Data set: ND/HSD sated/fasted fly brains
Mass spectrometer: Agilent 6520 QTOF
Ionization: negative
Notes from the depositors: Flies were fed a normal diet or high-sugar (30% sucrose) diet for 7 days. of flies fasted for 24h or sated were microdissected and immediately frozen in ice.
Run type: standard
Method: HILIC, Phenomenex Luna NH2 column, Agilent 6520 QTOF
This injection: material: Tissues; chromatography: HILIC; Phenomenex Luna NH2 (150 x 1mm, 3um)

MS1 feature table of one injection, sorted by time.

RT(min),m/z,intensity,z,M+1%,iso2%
3.29,185.153,5.4e2,-,-,-
3.29,196.935,5.1e2,-,-,-
3.32,235.180,8.5e2,-,-,-
3.32,261.059,7.1e2,-,-,-
3.32,358.879,6.8e2,-,-,-
3.32,253.017,6.6e2,-,-,-
3.34,120.038,8.9e2,-,-,-
3.34,388.808,6.0e2,-,-,-
3.34,204.911,5.3e2,-,-,-
3.36,135.970,8.2e2,-,-,-
3.36,129.090,6.8e2,-,-,-
3.36,335.900,5.6e2,-,-,-
3.37,152.933,8.7e2,-,-,-
3.37,281.245,5.5e2,-,-,-
3.39,138.020,5.9e2,-,-,-
3.42,233.047,1.2e3,-,-,-
3.42,193.054,1.1e3,-,-,-
3.42,337.896,6.7e2,-,-,-
3.42,396.859,5.8e2,-,-,-
3.44,259.920,5.1e2,-,-,-
3.47,254.906,8.6e2,-,-,-
3.49,230.917,6.9e2,-,-,-
3.49,390.814,6.1e2,-,-,-
3.51,254.956,6.7e2,-,-,-
3.52,227.201,8.3e2,-,-,-
3.52,209.934,5.2e2,-,-,-
3.56,312.905,6.8e2,-,-,-
3.56,968.998,5.3e2,-,-,-
3.57,212.914,9.2e2,-,-,-
3.59,235.182,8.6e2,-,-,-
3.59,358.874,5.9e2,-,-,-
3.61,958.972,8.3e2,-,-,-
3.61,254.903,7.8e2,-,-,-
3.61,129.092,5.9e2,-,-,-
3.61,706.995,5.7e2,-,-,-
3.62,388.817,7.3e2,-,-,-
3.62,233.155,6.4e2,-,-,-
3.66,234.922,1.2e3,-,-,-
3.67,312.910,7.0e2,-,-,-
3.69,199.168,9.1e2,-,-,-
3.71,335.904,5.9e2,-,-,-
3.72,234.919,6.8e2,-,-,-
3.76,254.959,7.1e2,-,-,-
3.77,253.020,7.6e2,-,-,-
3.77,669.278,7.6e2,-,-,-
3.79,214.913,6.8e2,-,-,-
3.82,352.855,6.6e2,-,-,-
3.82,473.282,6.5e2,-,-,-
3.84,212.074,7.5e2,-,-,-
3.84,417.077,6.9e2,-,-,-
3.86,233.927,1.0e3,-,-,-
3.86,468.992,7.0e2,-,-,-
3.86,257.924,5.4e2,-,-,-
3.86,230.988,5.4e2,-,-,-
3.87,439.273,1.2e3,-,-,-
3.89,483.295,6.7e2,-,-,-
3.91,261.056,8.5e2,-,-,-
3.92,390.021,8.9e2,-,-,-
3.92,706.996,6.4e2,-,-,-
3.92,1031.980,6.2e2,-,-,-
3.92,435.081,6.1e2,-,-,-
3.92,330.908,5.8e2,-,-,-
3.92,214.914,5.7e2,-,-,-
3.92,807.989,5.7e2,-,-,-
3.94,212.075,7.1e2,-,-,-
3.97,391.252,8.9e2,-,-,-
3.97,214.909,7.5e2,-,-,-
3.99,89.024,9.3e2,-,-,-
3.99,469.283,8.1e2,-,-,-
3.99,227.199,6.7e2,-,-,-
3.99,257.923,5.7e2,-,-,-
4.01,367.214,1.1e3,-,-,-
4.01,180.986,5.2e2,-,-,-
4.01,137.936,5.2e2,-,-,-
4.02,427.122,9.2e2,-,-,-
4.04,292.890,1.3e3,-,-,-
4.04,134.047,1.1e3,-,-,-
4.04,285.049,1.0e3,-,-,-
4.04,310.897,5.8e2,-,-,-
4.04,441.257,5.7e2,-,-,-
4.04,386.816,5.6e2,-,-,-
4.04,513.304,5.4e2,-,-,-
4.06,174.058,7.3e2,-,-,-
4.06,1042.042,7.0e2,-,-,-
4.06,254.956,6.7e2,-,-,-
4.07,411.241,7.6e2,-,-,-
4.07,464.266,7.3e2,-,-,-
4.07,312.906,5.9e2,-,-,-
4.09,350.209,1.1e3,-,-,-
4.09,233.045,1.0e3,-,-,-
4.09,335.900,6.5e2,-,-,-
4.09,248.044,6.4e2,-,-,-
4.09,330.912,6.4e2,-,-,-
4.11,134.973,9.4e2,-,-,-
4.11,455.267,5.1e2,-,-,-
4.12,176.929,1.1e3,-,-,-
4.12,367.355,6.9e2,-,-,-
4.12,135.968,6.8e2,-,-,-
4.12,467.146,6.4e2,-,-,-
4.12,271.083,5.4e2,-,-,-
